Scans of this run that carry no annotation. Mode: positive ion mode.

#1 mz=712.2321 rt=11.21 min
strong (>30%): 645.6091 649.6813 667.6731 679.5526 679.5930 712.2354
medium (5-30%): 46.0700 366.3675 569.4711 648.6287 649.6381 666.6757 677.5418 694.6152 695.6235

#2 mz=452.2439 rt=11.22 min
strong (>30%): 80.0508 367.1424
medium (5-30%): 95.0896 105.0715 107.0541 133.0630 182.0849
weak (<5%): 60.0806 133.0861

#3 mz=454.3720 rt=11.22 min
strong (>30%): 89.0618 133.0849 437.3495 454.3787
medium (5-30%): 45.0366 73.0652 74.1001 80.0522 101.0641 113.1364 177.1059 283.1741 437.3311

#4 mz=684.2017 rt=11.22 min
strong (>30%): 341.0181 355.0715 429.0897 684.2023
medium (5-30%): 73.0485 147.0652 207.0330 221.0851 267.0004 281.0528 295.1003 400.9850
weak (<5%): 223.0648 324.9869 475.0054 489.0516 648.6525 666.6033

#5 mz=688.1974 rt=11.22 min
strong (>30%): 688.1938
medium (5-30%): 73.0484 147.0657 149.0438 207.0329 221.0860 222.0896 267.0097 268.9960 281.0524 341.0155 342.0215 343.0185 344.0233 345.0118 355.0839 357.0647 359.0733 387.3405 388.3495 403.9907 405.3661 429.0986 431.0826 432.0831 432.1002 433.0805 670.6342 671.6337
weak (<5%): 208.0367 209.0333 267.9916 358.0720 403.3642 404.3643 670.5964

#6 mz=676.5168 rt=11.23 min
strong (>30%): 136.0626 676.5150
medium (5-30%): 641.5675 641.5955 641.6071 659.4627
weak (<5%): 360.3218 385.3339 395.1819 641.5418 659.5783

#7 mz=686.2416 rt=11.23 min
strong (>30%): 343.0157 386.3410 431.0891 668.6183
medium (5-30%): 73.0482 105.0703 147.0647 207.0323 221.0853 223.0835 266.9985 269.0033 281.0545 283.0509 341.0198 342.0201 355.0720 356.0713 357.0666 384.3270 385.3297 387.3408 401.3451 402.3484 403.3629 404.3750 429.0851 430.0898 667.6169 669.6295
weak (<5%): 209.0254 222.0882 282.0429 295.1084 326.9829 355.2963

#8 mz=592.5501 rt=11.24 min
strong (>30%): 276.2668 280.2620 538.4963 556.5045 574.5136
medium (5-30%): 79.0548 259.2344 294.2824 304.2581 305.2697 346.3129 347.3152 376.3210 388.3539 389.3565 510.4977 526.4888 574.5538
weak (<5%): 83.0883 105.0692 109.1022 111.1151 133.0825 135.1180 173.0856 263.2346 304.2809 322.2712 345.1622 347.2990 373.1914 389.3354 394.3484 538.5183 544.4937 556.5356

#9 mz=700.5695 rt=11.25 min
strong (>30%): 384.3286 401.3519 665.5959
medium (5-30%): 384.3041 664.5786 682.6418 683.5891 683.6122
weak (<5%): 105.0710 131.0834 241.2149 269.2399 297.2801 353.2852 355.2888 386.3467 399.3414 400.3130 413.1884 455.3308 471.4417 537.4901 664.5997 664.6302 664.6507 700.5691

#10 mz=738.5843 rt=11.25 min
strong (>30%): 384.3301 411.4503 481.3994 549.4876 647.6405 647.6638 665.6492 665.6804 703.6555
medium (5-30%): 100.1144 276.2803 355.3025 383.3998 425.3640 549.5236 560.5594 661.5604
weak (<5%): 95.0879 105.0705

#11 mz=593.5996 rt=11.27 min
strong (>30%): 310.2962 355.3649 575.5294
medium (5-30%): 95.0846 100.1108 117.1388 276.2698 305.2710 355.3496 576.5037 576.5495
weak (<5%): 83.0859 122.0957

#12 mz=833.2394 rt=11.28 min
strong (>30%): 355.0707 690.5621 816.6170 833.2372
medium (5-30%): 195.0337 221.0900 355.0562 356.0736 356.0825 651.5371 667.5991 671.5938
weak (<5%): 281.0407

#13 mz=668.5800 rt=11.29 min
strong (>30%): 650.5692 668.5818
medium (5-30%): 385.3242 386.3368 387.3470 401.3491 498.4058 650.6190 650.6581 651.5536
weak (<5%): 105.0712 131.0868 142.0849 155.1467 276.2255 277.2162 294.2562 312.2459 381.3948 384.4088 402.3747 403.3627 404.3642 614.5457 632.5638

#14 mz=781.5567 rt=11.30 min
strong (>30%): 723.5966
medium (5-30%): 335.1273 592.5483 646.6243 664.6447 682.6475 723.6363
weak (<5%): 100.1161 395.1697 395.1950 409.2132 645.6220 681.6849

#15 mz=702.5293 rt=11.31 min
strong (>30%): 384.3267 666.5994 667.6129
medium (5-30%): 385.3296 386.3405 401.3543 402.3560 403.3679 684.6111 685.6200
weak (<5%): 105.0708 131.0857 355.3006 356.3060 639.5750 702.5283

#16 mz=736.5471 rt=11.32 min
strong (>30%): 74.0982 595.5381 645.6094 659.6237 683.6039 683.6168 691.5686 701.6076
medium (5-30%): 173.0895 547.4678 637.6187 691.5872 691.7042

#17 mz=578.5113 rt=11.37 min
strong (>30%): 578.5097
medium (5-30%): 578.3936 578.4802 578.5590

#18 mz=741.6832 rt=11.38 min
strong (>30%): 646.6251 682.6586 723.6754
medium (5-30%): 364.3549 381.3820 382.3842 384.3220 401.3492 442.3992 459.4253 664.6282 664.6501 723.6381 741.6899
weak (<5%): 401.3741 578.5291 645.6356 665.5912 674.4353 681.6384 723.7306

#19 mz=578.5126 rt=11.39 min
strong (>30%): 578.5079
weak (<5%): 149.0165

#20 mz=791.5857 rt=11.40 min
strong (>30%): 723.5996
medium (5-30%): 381.3944 402.3452 442.3980 629.5729 666.5886 666.6360 706.5627 706.6075 723.6434 774.6663 791.5776
weak (<5%): 201.1159 629.6030 646.6486 707.6193

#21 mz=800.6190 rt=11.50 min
strong (>30%): 665.5939 701.6191
medium (5-30%): 339.2914 384.3280 401.3527 603.5314 683.6083 800.6161
weak (<5%): 100.1130 184.0771 442.4303 523.4733 621.5446 701.6758

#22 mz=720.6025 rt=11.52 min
strong (>30%): 667.6027 703.6214
medium (5-30%): 384.3262 385.3279 386.3304 401.3499 402.3539 403.3608 685.6130 720.5948
weak (<5%): 665.5940 666.5919 666.6309

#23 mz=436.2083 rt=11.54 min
strong (>30%): 46.0683 87.0445 119.0480 149.0233 401.1868
medium (5-30%): 77.0379 105.0694 109.0508 121.0283 121.0605 121.0711 131.0447 133.0668 147.0744 149.0578 158.1454 163.0710 207.0854 295.1326 350.2481 377.2545 391.3434 436.2120
weak (<5%): 73.0284

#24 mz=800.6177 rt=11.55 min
strong (>30%): 665.5938 701.6149
medium (5-30%): 100.1131 184.0737 339.2894 384.3234 401.3520 603.5311 683.6110
weak (<5%): 355.3016 603.5645 621.5392

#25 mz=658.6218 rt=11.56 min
strong (>30%): 358.3105 359.3049 640.5717 640.5956 641.5927
medium (5-30%): 105.0715 106.0753 359.3323 375.3290 375.3498 384.3354 385.3307 386.3288 386.3463 401.3594 402.3362 402.3609 403.3727 622.5980 641.5650 641.6298 642.6086
weak (<5%): 77.0405 118.0764 376.3525

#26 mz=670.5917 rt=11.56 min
strong (>30%): 358.3100 387.3441 634.5757 670.5992
medium (5-30%): 304.2589 641.5940 652.5667 652.6136 653.6000

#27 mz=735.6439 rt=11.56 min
strong (>30%): 735.6426
medium (5-30%): 402.3645 682.6288 718.6307
weak (<5%): 592.4740 700.5917

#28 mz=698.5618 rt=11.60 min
strong (>30%): 374.3410 416.3905 619.5140
medium (5-30%): 332.2998 381.2922 398.3722 398.3947 401.3517 618.5405 644.6083 662.6195 662.6478 680.6129 680.6457
weak (<5%): 80.0510 100.1123 282.2757 297.1985 339.2325 382.3908 384.3289 425.3243 453.3585 509.4883 663.5922

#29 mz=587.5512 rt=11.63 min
strong (>30%): 587.5527
medium (5-30%): 107.0512 320.2635 569.5261 569.5733 570.4130 570.4366
weak (<5%): 85.1008 147.0803 163.0740

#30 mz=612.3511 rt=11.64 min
strong (>30%): 355.0748 356.0764 357.0696 402.9841 594.5903
medium (5-30%): 73.0460 107.0507 117.0907 119.0853 121.0672 133.0681 145.0634 147.0627 147.0824 163.0761 177.0899 181.0867 207.0396 221.0850 221.1027 222.0807 223.0708 223.1267 266.9994 268.0002 268.9963 281.0491 282.0544 283.0475 357.0451 577.3229
weak (<5%): 357.0927

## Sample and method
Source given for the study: unidentified soil organisms
Acquired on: TripleTOF 5600
Method: positive mode, TripleTOF 5600
Material: soil
Title: Nitrogen deposition soil samples
